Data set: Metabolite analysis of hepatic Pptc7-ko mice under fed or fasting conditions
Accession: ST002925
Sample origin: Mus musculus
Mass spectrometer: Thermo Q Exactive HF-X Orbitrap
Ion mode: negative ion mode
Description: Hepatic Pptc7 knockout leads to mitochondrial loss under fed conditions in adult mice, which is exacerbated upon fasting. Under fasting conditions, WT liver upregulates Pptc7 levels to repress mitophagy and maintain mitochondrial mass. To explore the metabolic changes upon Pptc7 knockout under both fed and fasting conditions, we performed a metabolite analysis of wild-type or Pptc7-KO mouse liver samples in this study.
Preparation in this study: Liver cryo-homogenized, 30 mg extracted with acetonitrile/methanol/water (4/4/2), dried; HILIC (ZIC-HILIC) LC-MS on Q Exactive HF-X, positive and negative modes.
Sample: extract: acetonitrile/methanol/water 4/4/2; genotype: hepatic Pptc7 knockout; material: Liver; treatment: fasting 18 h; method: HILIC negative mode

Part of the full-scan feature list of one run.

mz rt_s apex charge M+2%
311.9012 431 7.2e5 - -
294.8876 431 5.6e5 - -
312.8982 431 5.5e5 - -
310.9017 431 3.7e6 - -
235.9531 431 2.5e6 - -
93.0083 431 9.9e5 - -
528.2631 431 6.6e5 1 -
867.5500 431 6.0e5 - -
140.9071 432 1.1e6 - -
293.8907 432 7.3e5 - -
314.9275 433 2.5e6 - -
254.9606 433 1.7e6 - -
140.9852 433 7.6e5 - -
336.9093 433 7.4e5 - -
434.8607 433 7.4e5 1 -
147.9620 433 5.5e5 - -
374.8940 434 9.7e5 1 17
148.9692 434 9.7e5 - -
162.9390 434 7.4e5 - -
254.9062 434 6.0e5 - -
313.9306 434 5.7e5 - -
414.8867 434 6.3e5 - -
396.9303 434 6.2e5 1 -
167.9309 435 1.1e6 - -
225.9940 435 5.7e5 - -
99.0077 436 1.4e6 - -
91.0291 436 1.3e6 - -
244.8967 436 7.7e5 - -
116.9714 436 6.0e5 - -
124.9903 437 4.7e6 - -
124.0005 437 2.9e6 - -
85.0032 437 2.1e6 - -
387.0259 437 6.2e5 - -
305.0228 438 1.9e6 - -
271.9402 438 8.5e5 - -
140.9848 438 7.6e5 - -
197.9625 439 1.2e6 - -
226.9959 439 2.6e6 - -
888.5756 439 1.5e6 1 -
374.2444 439 9.5e5 1 -
228.9930 439 8.2e5 - -
141.0460 439 6.6e5 - -
238.9477 439 6.0e5 - -
972.5936 439 5.7e5 1 -
790.5390 441 4.1e6 1 25
946.5788 441 1.7e6 1 25
862.5598 441 1.3e6 1 -
847.5601 441 1.3e6 1 25
794.5707 441 1.2e6 1 14
867.5487 441 1.1e6 1 30
99.0077 442 1.7e6 - -
112.0393 442 8.9e5 - -
234.9753 443 3.4e6 - -
766.5393 443 2.5e6 1 -
838.5602 443 2.3e6 1 -
218.9577 443 1.9e6 - -
922.5785 443 1.0e6 1 -
823.5610 443 8.3e5 1 -
229.0437 443 1.5e6 1 -
209.9683 443 1.3e6 - -
184.0094 443 1.1e6 1 -
174.0011 443 6.1e5 - -
924.5924 443 5.7e5 - -
281.2482 444 3.8e6 1 -
79.9563 444 1.3e6 - -
768.5537 444 1.2e6 1 -
770.5702 444 1.2e6 1 -
236.9707 444 1.2e6 - -
114.9352 444 1.0e6 - -
111.0077 444 1.0e6 - -
106.9798 444 7.5e5 - -
814.5606 444 4.5e6 1 -
134.0462 444 1.3e6 - -
137.9856 444 7.0e5 - -
830.5911 444 6.4e5 1 -
740.5241 444 5.9e5 1 -
452.2780 445 2.1e6 1 -
102.0186 445 1.9e6 - -
99.0077 445 1.7e6 - -
128.0343 445 1.3e6 - -
112.0393 445 1.1e6 - -
74.0236 445 7.2e5 - -
211.0816 445 5.7e5 - -
229.1552 445 5.5e5 - -
742.5393 446 5.6e6 1 24
129.0183 446 2.2e6 1 -
898.5789 446 1.9e6 1 24
190.0349 446 1.9e6 - -
799.5607 446 1.7e6 1 22
819.5496 446 1.5e6 1 26
802.5586 446 6.8e5 1 -
325.1072 447 1.1e6 1 -
279.2326 447 4.6e6 1 -
134.0461 447 1.1e6 - -
790.5607 447 1.0e6 1 -
788.5453 447 6.4e5 1 -
792.5754 448 1.8e6 1 13
143.0201 448 1.3e6 - -
253.2169 448 3.0e6 - -
217.0347 448 2.2e6 1 -
